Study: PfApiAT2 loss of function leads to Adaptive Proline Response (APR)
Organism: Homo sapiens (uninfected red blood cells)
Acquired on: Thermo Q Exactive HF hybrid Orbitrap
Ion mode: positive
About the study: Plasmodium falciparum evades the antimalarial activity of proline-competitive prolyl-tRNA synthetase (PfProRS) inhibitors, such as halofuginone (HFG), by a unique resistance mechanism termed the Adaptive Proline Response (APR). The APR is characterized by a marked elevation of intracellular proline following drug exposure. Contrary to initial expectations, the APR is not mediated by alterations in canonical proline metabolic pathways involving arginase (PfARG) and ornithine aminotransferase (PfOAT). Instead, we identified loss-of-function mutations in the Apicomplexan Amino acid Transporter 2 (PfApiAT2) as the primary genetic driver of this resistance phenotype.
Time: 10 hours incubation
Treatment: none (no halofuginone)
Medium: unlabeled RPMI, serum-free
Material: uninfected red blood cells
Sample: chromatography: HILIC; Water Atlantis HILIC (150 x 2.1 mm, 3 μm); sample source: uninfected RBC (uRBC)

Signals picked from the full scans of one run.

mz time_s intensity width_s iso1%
224.012 338 2.8e5 2 -
110.020 338 2.7e5 2 -
627.533 339 4.1e5 5 -
205.068 339 8.1e5 11 -
692.521 339 4.0e5 3 43
242.284 339 2.7e5 4 -
616.135 339 4.6e5 4 33
90.281 339 3.3e5 5 -
669.179 340 6.3e5 1 44
711.200 340 5.5e5 9 -
126.055 340 4.2e5 12 -
183.086 340 4.0e5 1 -
129.055 340 2.8e5 1 -
632.170 340 2.7e5 13 -
118.065 341 8.5e5 3 -
348.289 342 1.4e6 6 21
721.229 342 1.1e6 7 43
788.542 342 1.0e6 5 53
118.065 342 1.0e6 9 -
298.346 342 9.3e5 5 -
362.341 342 7.0e5 3 21
270.315 342 6.4e5 8 22
407.412 342 5.8e5 3 30
571.429 342 5.5e5 3 24
699.207 342 5.5e5 8 -
651.145 342 5.2e5 13 59
790.557 342 4.9e5 6 -
114.092 342 4.5e5 65 -
149.023 342 4.0e5 23 -
657.202 342 3.8e5 5 41
187.219 342 3.6e5 3 -
330.300 342 3.3e5 5 25
249.184 342 3.3e5 4 21
272.294 342 3.3e5 1 -
675.223 342 2.8e5 12 40
147.076 342 9.1e5 5 -
712.203 342 2.4e5 7 -
571.929 343 2.9e5 3 -
335.297 343 2.5e5 3 -
83.576 344 5.9e5 3 -
369.427 344 3.9e5 7 -
146.081 344 3.5e5 14 -
75.100 344 3.3e5 15 -
214.100 344 2.8e5 3 -
698.213 344 8.3e5 3 -
700.210 344 3.2e5 3 -
334.293 346 1.4e6 5 -
674.134 346 4.8e5 13 43
368.424 346 1.5e6 7 -
216.096 346 3.0e5 7 -
286.310 346 7.6e5 5 20
350.305 347 4.8e5 10 -
263.073 347 2.8e5 10 -
244.263 347 7.3e5 5 21
163.133 347 1.7e6 18 -
130.159 347 1.2e6 1 -
75.100 347 3.7e5 13 -
340.393 347 3.3e5 6 -
358.367 348 1.9e6 7 25
316.320 348 1.9e6 6 23
326.378 348 6.5e5 5 27
102.128 349 9.5e5 13 -
124.087 350 2.0e6 4 -
684.163 350 1.3e6 19 39
284.347 350 4.5e5 7 -
284.344 350 4.4e5 6 -
214.100 350 3.4e5 6 -
330.300 350 5.8e5 6 20
242.284 350 5.3e5 6 -
124.087 351 1.7e6 2 -
312.362 351 4.9e5 7 -
330.336 351 2.4e5 6 -
124.087 351 2.0e6 3 -
200.237 351 1.2e6 7 15
203.220 351 8.7e5 6 -
593.441 351 3.3e5 4 85
289.263 351 3.0e5 5 25
431.392 351 2.5e5 6 -
214.081 352 3.7e5 9 -
102.128 352 9.8e5 9 -
430.389 352 7.7e5 7 -
212.118 352 3.3e5 4 -
289.292 353 1.7e6 8 10
186.212 353 1.2e6 1 -
348.289 353 9.1e5 5 31
388.254 353 5.2e5 6 -
118.065 353 9.4e5 15 -
616.195 353 2.3e5 4 -
215.089 354 3.0e5 141 -
141.958 354 9.7e5 8 -
86.096 355 4.0e5 7 -
196.170 355 1.9e6 417 -
147.076 355 1.7e6 12 -
187.218 355 1.1e6 7 16
402.357 355 1.1e6 5 24
244.263 355 6.5e5 4 16
393.209 355 4.4e5 3 -
622.418 355 3.6e5 4 -
185.934 355 3.3e5 6 -
186.512 355 3.0e5 6 -
128.143 355 2.6e5 5 -
231.170 355 2.6e5 6 -
130.154 355 2.6e5 3 -
579.928 355 2.6e5 2 -
428.373 355 2.4e5 2 -
184.206 356 2.4e5 5 -
621.416 356 1.0e6 4 -
217.154 357 5.7e5 7 -
214.099 357 3.1e5 3 -
83.060 358 5.9e5 10 -
159.969 358 8.8e5 1 -
256.300 358 4.4e5 6 22
98.512 358 3.5e5 1 -
367.237 358 2.5e5 5 -
147.076 359 1.6e6 1 -
558.319 359 3.5e5 3 -
615.454 359 3.3e5 3 76
186.214 359 1.3e6 7 -
200.201 359 4.1e5 27 -
214.100 359 3.3e5 3 -
350.305 360 2.7e5 6 -
530.288 361 1.1e6 3 38
289.293 361 1.2e6 5 -
187.218 361 5.1e5 2 -
186.214 362 1.2e6 9 -
565.353 362 3.2e5 4 -
124.087 362 1.5e6 3 -
102.128 362 1.0e6 5 -
353.222 362 3.0e5 6 30
218.211 362 2.6e5 6 -
298.310 362 7.8e5 20 24
131.156 362 3.0e5 7 -
131.930 363 5.2e5 1 -
147.076 363 1.8e6 14 -
141.958 363 1.7e6 4 -
172.956 363 6.9e5 1 -
104.107 363 4.4e5 1 -
98.512 363 4.3e5 1 -
223.988 363 3.4e5 11 -
214.081 363 4.3e5 41 -
187.218 363 5.1e5 1 -
230.140 364 2.1e6 12 14
124.087 364 1.8e6 2 -
203.139 364 1.2e6 6 10
184.986 364 2.7e5 3 -
697.210 365 3.3e5 4 -
214.100 365 3.2e5 4 -
146.980 365 1.2e6 2 -
182.190 365 2.9e5 11 -
246.094 365 2.3e5 3 -
637.468 366 2.4e5 4 -
277.089 366 4.5e5 7 -
103.956 366 6.0e5 2 -
121.966 366 7.9e5 2 -
187.218 367 4.3e5 5 -
145.985 367 3.4e5 2 -
130.165 367 3.0e5 10 -
123.965 367 5.4e5 5 -
130.155 367 3.0e5 5 -
126.022 368 1.2e6 1 -
103.956 368 8.9e5 2 -
105.954 368 4.4e5 6 -
121.966 368 1.1e6 5 -
124.087 369 1.6e6 4 -
102.128 369 1.4e6 6 -
187.144 369 3.2e5 5 -
233.915 369 2.6e5 3 -
353.936 369 3.8e5 6 -
83.060 369 1.0e6 2 -
159.969 369 6.1e5 3 -
182.985 369 1.7e6 9 5
432.280 370 5.0e5 5 23
83.060 370 1.2e6 3 -
216.096 371 2.5e5 35 -
369.383 371 1.1e6 4 26
187.218 372 3.5e5 2 -
131.930 372 2.5e5 1 -
530.324 372 5.6e5 3 33
124.087 373 1.9e6 6 -
218.211 373 2.4e5 7 -
83.060 373 1.4e6 3 -
169.986 373 4.9e5 7 -
148.004 373 4.3e5 6 -
300.326 373 3.7e5 21 -
526.293 373 3.3e5 3 38
214.100 373 3.3e5 10 -
102.128 374 1.6e6 1 -
528.309 374 4.6e5 3 31
187.218 374 3.7e5 2 -
659.481 374 3.1e5 3 61
502.293 375 2.2e6 3 25
83.060 375 1.3e6 2 -
524.275 375 2.8e5 3 21
272.258 375 2.7e5 11 -
282.206 375 2.4e5 6 -
187.218 376 3.1e5 1 -
146.980 377 1.2e6 2 -
104.107 377 8.2e5 1 -
172.956 377 6.0e5 2 -
131.930 377 4.7e5 1 -
98.512 377 3.2e5 2 -
140.143 377 2.5e5 9 -
141.958 377 1.2e6 3 -
102.128 378 2.0e6 5 -
146.980 378 1.1e6 1 -
118.065 378 9.0e5 13 -
101.071 378 6.8e5 35 -
186.230 378 6.7e5 6 -
214.100 378 3.3e5 6 -
187.218 378 3.1e5 5 -
89.060 378 2.3e5 12 -
483.327 379 3.6e5 3 -
146.980 379 1.2e6 1 -
482.324 380 1.4e6 3 -
101.071 380 7.4e5 2 -
186.214 380 7.1e5 6 -
124.087 381 2.0e6 2 -
480.308 381 4.0e5 3 27
214.100 381 2.9e5 2 -
101.071 381 6.9e5 1 -
186.230 381 4.3e5 3 -
102.128 382 2.2e6 5 -
111.092 382 2.3e5 20 -
163.133 382 2.0e6 58 -
165.113 382 1.4e6 11 -
146.980 382 1.2e6 5 -
108.081 382 1.0e6 7 9
186.214 382 8.3e5 8 -
252.195 382 6.3e5 5 -
478.293 382 4.7e5 2 28
172.956 382 4.1e5 3 -
144.138 382 3.4e5 18 -
187.218 382 3.3e5 2 -
247.166 382 3.3e5 27 -
146.154 383 7.7e5 21 -
186.230 383 7.0e5 6 -
142.122 383 2.8e5 19 -
101.071 383 9.1e5 2 -
208.119 383 2.9e5 4 -
83.060 383 1.2e6 1 -
454.292 384 7.3e5 4 30
214.100 384 3.1e5 15 -
181.026 385 6.1e5 11 -
183.024 385 2.8e5 10 -
103.956 385 2.4e5 8 -
118.065 385 9.7e5 9 -
476.306 385 4.8e5 5 27
282.206 385 2.7e5 8 -
146.980 385 9.3e5 4 -
248.201 385 2.8e5 6 19
116.107 386 3.0e5 15 -
187.218 386 2.6e5 5 -
83.060 387 1.3e6 2 -
186.215 387 5.2e5 3 -
125.107 388 4.5e5 6 -
143.154 388 2.6e5 29 -
118.065 389 8.8e5 2 -
171.149 389 8.0e5 9 -
83.060 389 1.2e6 7 -
165.113 389 1.1e6 8 -
114.066 389 8.7e5 1 -
721.229 389 3.8e5 19 50
369.084 389 3.6e5 15 -
186.230 390 4.9e5 9 -
118.087 390 2.8e5 24 -
101.071 390 1.9e6 1 -
156.138 390 4.6e5 6 -
146.165 390 4.3e5 13 9
100.112 390 2.7e5 15 -
87.055 390 3.2e5 9 -
172.956 391 2.5e5 3 -
125.090 391 3.6e5 11 -
115.070 392 6.0e5 1 -
187.218 392 2.4e5 2 -
186.214 392 5.2e5 4 -
108.081 393 6.3e5 4 -
790.573 393 2.9e5 3 63
780.632 393 2.4e5 4 41
114.062 393 2.2e5 2 -
173.114 393 1.7e6 2 -
90.064 394 2.6e5 2 -
147.076 394 1.4e6 4 -
476.373 394 6.4e5 3 31
90.177 394 4.7e5 2 -
456.405 394 2.7e5 3 40
754.617 394 2.2e5 3 -
136.048 394 2.1e6 4 -
89.842 394 2.9e5 1 -
101.071 395 1.5e6 6 -
115.063 395 1.1e6 4 -
90.066 395 1.1e6 3 -
90.177 395 4.9e5 2 -
90.064 395 4.3e5 4 -
455.392 395 3.6e5 3 -
289.046 395 9.0e5 3 10
173.114 396 2.2e6 4 -
244.075 396 3.8e5 5 -
454.389 396 9.3e5 3 -
792.588 396 8.3e5 6 54
118.065 396 8.1e5 14 -
89.842 396 4.3e5 2 -
86.071 396 3.0e5 5 -
87.062 396 1.0e6 3 -
772.619 396 9.6e5 3 52
796.582 396 5.2e5 3 52
89.618 396 4.7e5 3 -
474.357 396 4.4e5 3 40
87.061 396 4.3e5 1 -
217.107 396 2.8e5 1 -
90.289 397 2.6e5 2 -
87.062 397 1.3e6 2 -
86.949 397 1.2e6 2 -
216.096 397 2.3e5 2 -
102.128 398 2.2e6 6 -
448.341 398 2.0e6 3 32
146.092 398 7.4e5 5 -
87.509 398 6.5e5 4 -
87.397 398 5.7e5 1 -
87.509 398 2.6e5 2 -
452.373 398 1.1e6 4 36
140.143 398 1.1e6 5 -
745.592 398 9.2e5 3 -
276.101 398 5.6e5 6 -
798.597 399 2.8e5 3 54
450.357 399 1.3e6 3 32
87.623 399 8.8e5 3 -
84.284 399 7.8e5 1 -
87.734 399 4.3e5 3 -
87.175 399 1.7e6 3 -
87.510 399 1.4e6 3 -
87.397 399 1.4e6 3 -
87.286 399 7.7e5 3 -
87.173 399 6.6e5 2 -
520.332 399 2.3e5 5 -
770.601 400 1.1e6 6 40
774.597 400 1.3e6 3 -
84.619 400 1.4e6 3 -
772.582 400 1.4e6 3 49
774.634 400 4.2e5 3 56
84.283 401 1.8e6 2 -
775.601 401 6.5e5 3 27
84.620 401 2.0e6 3 -
84.507 401 2.0e6 2 -
84.394 401 1.1e6 2 -
84.731 401 3.6e5 3 -
190.144 401 3.4e5 4 -
759.597 402 6.3e5 4 -
719.576 402 3.7e5 2 -
184.073 402 1.5e6 8 8
84.395 403 1.5e6 5 -
189.640 403 4.2e5 4 -
746.567 403 1.1e6 3 43
744.588 404 2.2e6 3 50
744.553 404 6.3e5 3 -
414.357 404 5.3e5 3 28
216.096 404 2.5e5 15 -
209.092 404 2.3e5 4 -
81.394 405 1.2e6 2 -
748.581 405 9.0e5 3 39
791.600 405 5.4e5 3 46
81.392 405 4.7e5 3 -
745.556 405 3.6e5 3 -
81.618 405 1.9e6 3 -
147.076 405 1.7e6 2 -
754.534 405 1.3e6 3 40
81.616 405 7.8e5 2 -
81.729 405 7.7e5 2 -
748.617 405 7.7e5 3 55
793.616 405 6.8e5 2 54
81.505 405 4.8e5 3 -
81.728 405 2.9e5 2 -
718.573 405 5.9e5 6 -
146.165 406 1.4e6 2 -
83.060 406 4.2e5 3 -
72.081 406 2.4e5 5 -
720.588 407 2.1e6 3 44
102.128 407 1.6e6 1 -
164.092 407 7.9e5 6 -
720.552 407 7.4e5 3 42
186.218 407 6.3e5 2 -
697.210 407 3.6e5 2 37
223.988 407 2.3e5 4 -
202.216 407 1.6e6 32 -
422.326 407 1.4e6 2 23
704.521 407 9.2e5 3 42
182.985 407 8.9e5 5 7
131.162 407 4.9e5 18 -
728.520 407 4.6e5 3 43
87.055 407 3.8e5 11 -
614.180 407 3.3e5 12 -
116.107 407 3.2e5 6 -
684.163 407 3.1e5 12 47
78.503 407 2.8e5 2 -
178.134 407 2.4e5 4 -
319.166 407 2.3e5 4 -
114.066 407 1.5e6 2 5
104.107 407 1.1e6 2 -
159.969 407 3.0e5 2 -
146.154 407 3.0e5 12 -
131.930 407 2.6e5 2 -
